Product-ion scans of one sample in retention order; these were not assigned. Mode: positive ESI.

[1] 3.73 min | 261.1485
54.9885 11
98.9765 100
99.9784 36
139.0011 12
140.0014 41
140.9968 23
141.0072 21
141.0392 36
158.9961 44
159.0352 19
159.9920 26
160.0369 71
200.0541 11
201.0115 11
201.0325 33
201.0695 18
220.0552 8
220.0908 27
226.1805 12

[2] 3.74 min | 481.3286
88.1143 25
89.1188 9
169.0260 12
256.9939 5
327.2854 100
421.2704 15
428.3543 11
446.2937 4
446.3630 13
463.3133 8
463.3705 12
464.3965 7

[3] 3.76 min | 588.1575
135.0623 32
197.0772 5
326.9663 42
387.0058 4
388.9810 12
403.0317 16
415.0376 28
465.0438 14
477.0509 100
481.0798 19
493.0816 18
553.1170 5
588.1542 53

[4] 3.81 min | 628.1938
207.0322 9
223.0636 36
241.0738 5
266.9992 24
281.0515 25
297.0825 11
341.0179 23
355.0698 98
371.1009 100
429.0889 21
445.1200 36
593.1570 12
611.1680 9
628.1927 47

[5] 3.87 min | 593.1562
221.0865 9
267.0002 18
281.0491 15
355.0706 100
400.9768 5
577.1071 10
593.1490 39

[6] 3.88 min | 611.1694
207.0323 4
223.0613 23
241.0749 5
266.9994 22
281.0512 15
341.0171 19
355.0679 100
371.1025 94
429.0806 10
445.1206 23
593.1534 17

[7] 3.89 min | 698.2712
88.0769 4
88.1128 34
521.1344 2
521.1527 2
594.1677 2
638.1517 18
656.1489 2
698.2659 100

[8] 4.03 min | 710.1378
100.1119 4
135.0619 31
197.0795 20
462.9973 14
525.0228 12
536.9495 6
537.0172 93
599.0280 85
615.0621 34
621.4095 6
625.4084 17
650.1363 21
675.0867 5
675.1077 16
693.1048 27
710.1354 100

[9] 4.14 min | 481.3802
59.0632 1
88.1136 13
89.1163 6
90.1185 2
135.0632 1
152.0789 1
153.0542 3
154.0597 2
165.0874 2
252.1675 2
257.0021 2
266.1821 2
267.1828 1
280.2024 2
281.2033 2
294.2148 1
295.2185 1
308.2300 2
323.2495 1
337.2590 2
392.3115 2
393.2961 2
393.3307 2
413.2684 5
418.3677 1
419.3521 2
420.3621 2
421.2969 1
421.3575 17
436.3904 3
446.3735 3
463.3667 13
463.4116 1
464.3800 6
465.0603 2
481.3817 100

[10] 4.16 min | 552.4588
59.0620 5
74.0981 15
88.1135 17
104.1088 11
184.0742 12
245.2264 4
261.1931 7
355.0633 4
371.1057 6
405.3749 5
417.3773 8
419.3903 11
445.1252 5
453.3719 9
465.2734 7
467.2311 7
471.4142 4
479.3754 17
489.4336 5
492.2397 11
492.2854 4
492.3602 5
499.4479 57
507.4391 5
517.1608 6
517.2082 5
517.3768 5
517.4629 100
517.5120 5
534.4614 8
535.1582 5
535.4662 49

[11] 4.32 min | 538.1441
207.0321 46
223.0635 100
281.0511 87
297.0817 12
299.0615 17
503.1066 9
521.1177 41
538.1445 34

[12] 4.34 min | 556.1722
88.1108 5
89.0604 7
133.0846 19
166.1322 5
177.1097 11
207.0312 24
223.0637 31
225.0573 11
239.1471 3
266.9956 11
281.0518 51
283.1766 5
297.0816 27
299.0776 12
355.0716 35
357.0728 7
371.1020 45
371.2272 82
373.0957 6
413.2646 6
419.3724 4
425.2768 4
503.4429 8
520.4684 5
521.3140 4
521.4559 7
538.4703 5
539.1509 4
539.4114 17
539.4410 7
539.4692 5
554.6506 3
556.1697 100

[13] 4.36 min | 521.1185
207.0325 44
223.0641 70
265.0202 4
281.0513 100
297.0832 15
299.0620 13
503.1044 9
521.1185 31

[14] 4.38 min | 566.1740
88.1133 17
165.0929 1
171.0670 2
177.1302 3
197.1324 1
223.0679 2
257.1938 1
283.2101 1
305.3189 1
311.1438 1
355.0728 2
361.3470 1
379.3544 5
381.3370 10
383.9767 2
400.9803 1
407.3564 2
415.0995 1
421.3648 11
427.2866 2
431.3589 1
444.0275 1
449.3659 4
455.0601 1
461.3678 2
467.3658 2
467.3880 1
471.0920 1
474.3395 1
479.3625 4
479.3781 7
531.4607 2
548.4598 1
549.4386 2
549.4608 1
566.1733 100

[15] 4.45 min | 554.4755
59.0635 4
88.1147 34
239.1655 2
337.2709 4
338.3410 12
355.0778 13
356.2404 8
360.3190 11
371.1016 11
381.3166 7
381.3345 4
417.3353 2
436.3035 12
492.2676 7
494.2126 10
494.2675 7
494.2807 2
519.5026 15
537.3248 5
537.3821 8
537.4933 4
537.5130 8
554.4773 100

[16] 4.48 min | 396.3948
59.0631 100
338.3426 12
396.3930 79

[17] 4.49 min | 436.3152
71.0875 4
149.0235 89
153.0555 5
167.0338 14
261.1485 7
279.1581 17
324.2226 4
366.2718 5
374.2790 5
376.2872 32
391.2843 100
418.3389 6
419.3152 4

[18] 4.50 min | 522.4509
88.1134 74
132.1379 17
267.0238 6
355.0665 10
360.3168 4
361.3316 10
416.2832 4
427.3448 5
435.3424 10
445.1144 4
445.3698 11
445.3889 11
487.3771 32
505.4402 4
522.4448 100

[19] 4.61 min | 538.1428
147.0649 5
207.0324 29
223.0636 60
281.0505 100
297.0803 15
299.0623 11
326.9633 5
341.0222 5
400.9862 10
415.0362 8
503.1097 21
521.1180 99
538.1459 46

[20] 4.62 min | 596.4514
151.0760 34
180.0883 4
417.3732 85
483.3947 4
543.4113 5
561.4885 7
579.5056 5
596.4575 100

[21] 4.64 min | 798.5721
149.0232 3
184.0733 13
391.2840 17
780.5524 32
798.5629 100

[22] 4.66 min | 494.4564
84.0865 6
88.1136 100
102.1278 53
103.1318 23
104.0723 7
104.1383 5
364.1653 5
391.2782 4
407.2316 9
407.3530 96
407.3869 5
419.3557 9
448.3784 5
476.3542 4
476.3739 4
477.3037 16

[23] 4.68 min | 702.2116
207.0320 8
223.0635 31
266.9991 21
281.0510 33
297.0821 22
315.0933 7
341.0175 45
355.0693 87
371.1007 100
429.0883 87
445.1192 74
463.1302 4
503.1061 5
519.1382 9
651.1443 5
667.1763 27
685.1857 6
702.2112 65

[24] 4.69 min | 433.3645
55.0578 1
71.0873 2
83.0918 1
84.0796 1
97.0968 1
113.0591 6
125.0598 5
149.0211 1
155.0706 19
167.0717 7
321.1292 3
345.3179 3
350.1955 2
391.3363 1
391.3611 6
398.3067 2
415.3380 2
415.3648 3
416.2446 2
416.2604 12
433.3694 100

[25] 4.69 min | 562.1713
310.9933 5
329.0125 6
389.0511 88
467.0979 100
562.1765 40

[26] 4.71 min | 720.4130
100.1133 7
184.0733 31
185.0764 4
313.1382 1
621.3089 6
702.5750 3
703.4934 1
720.4113 100

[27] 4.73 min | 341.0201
73.0468 5
73.0520 6
88.1143 3
102.0944 2
127.0947 1
152.0646 7
167.0801 2
215.0291 2
228.0912 7
229.0353 4
247.0613 4
296.9581 2
299.1804 1
324.9754 7
324.9912 15
341.0193 100

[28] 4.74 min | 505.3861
115.0858 5
139.0678 12
165.0835 9
175.1048 4
193.0900 7
207.1246 5
277.1869 5
287.2373 5
289.2860 29
307.2991 6
307.3131 6
319.2234 6
385.3553 4
417.3796 27
445.3698 100
487.4088 9

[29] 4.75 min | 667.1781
147.0674 13
221.0772 12
267.0052 9
281.0504 5
324.9950 5
341.0143 40
341.0307 16
355.0594 12
355.0823 17
429.0838 100
607.4466 17
622.2908 10
622.3087 29

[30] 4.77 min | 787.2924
83.0893 2
100.1133 9
101.1116 3
135.0570 1
136.0644 1
184.0718 18
185.0764 1
285.1696 3
397.2831 4
397.2957 4
429.3665 1
462.9430 1
463.9605 4
525.9640 5
602.0217 1
613.0338 1
613.0536 2
614.0269 14
662.0881 3
680.0778 7
692.0977 2
725.3588 1
725.5936 2
727.1057 1
727.1512 3
727.3892 1
727.4531 1
769.5352 2
769.5612 2
769.6083 2
770.1207 2
784.7618 1
787.2900 100

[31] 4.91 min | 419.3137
57.0728 6
71.0877 13
85.1024 11
127.1488 13
149.0220 86
167.0327 5
275.1654 28
293.1757 8
419.3127 100

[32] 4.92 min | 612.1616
207.0327 10
223.0633 18
266.9994 13
281.0511 92
297.0823 39
299.0620 10
355.0691 96
371.1007 39
373.0801 6
433.3961 4
595.1363 23
612.1621 100

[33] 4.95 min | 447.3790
165.0909 30
166.0940 15
429.3921 100
430.3760 24

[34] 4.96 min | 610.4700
165.0902 13
431.3882 77
593.4360 5
610.4631 100

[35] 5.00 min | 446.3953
139.0755 13
140.0792 5
165.0906 67
193.0870 4
289.2884 4
290.2923 10
307.2993 6
308.3034 16
418.3730 10
428.3891 100
429.3718 35

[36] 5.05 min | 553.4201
55.0559 1
59.0645 19
88.1157 3
102.1297 2
163.1344 2
236.2405 2
348.2487 4
357.2497 9
357.7552 4
441.2654 5
491.2530 5
493.2446 5
499.4516 6
507.4701 5
517.4530 7
518.4407 5
518.4857 5
521.4289 4
523.3851 20
535.4709 4
535.4896 5
536.4053 4
536.4789 3
553.4156 100

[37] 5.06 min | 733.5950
184.0734 27
675.5414 100
733.5964 17

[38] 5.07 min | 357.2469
88.1129 6
118.9211 4
121.1029 2
136.9330 4
162.9478 26
166.0628 5
213.0888 2
222.0148 3
222.0279 4
228.1369 2
236.2340 10
340.2672 2
340.3518 3
340.3727 3
348.2412 30
357.2504 100

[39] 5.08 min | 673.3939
184.0742 100
223.0612 41
327.9695 33
416.0472 92
461.9509 39
638.0974 69
655.5502 46

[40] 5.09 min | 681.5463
468.4790 2
492.4824 2
498.4820 13
622.4746 32
681.5481 100

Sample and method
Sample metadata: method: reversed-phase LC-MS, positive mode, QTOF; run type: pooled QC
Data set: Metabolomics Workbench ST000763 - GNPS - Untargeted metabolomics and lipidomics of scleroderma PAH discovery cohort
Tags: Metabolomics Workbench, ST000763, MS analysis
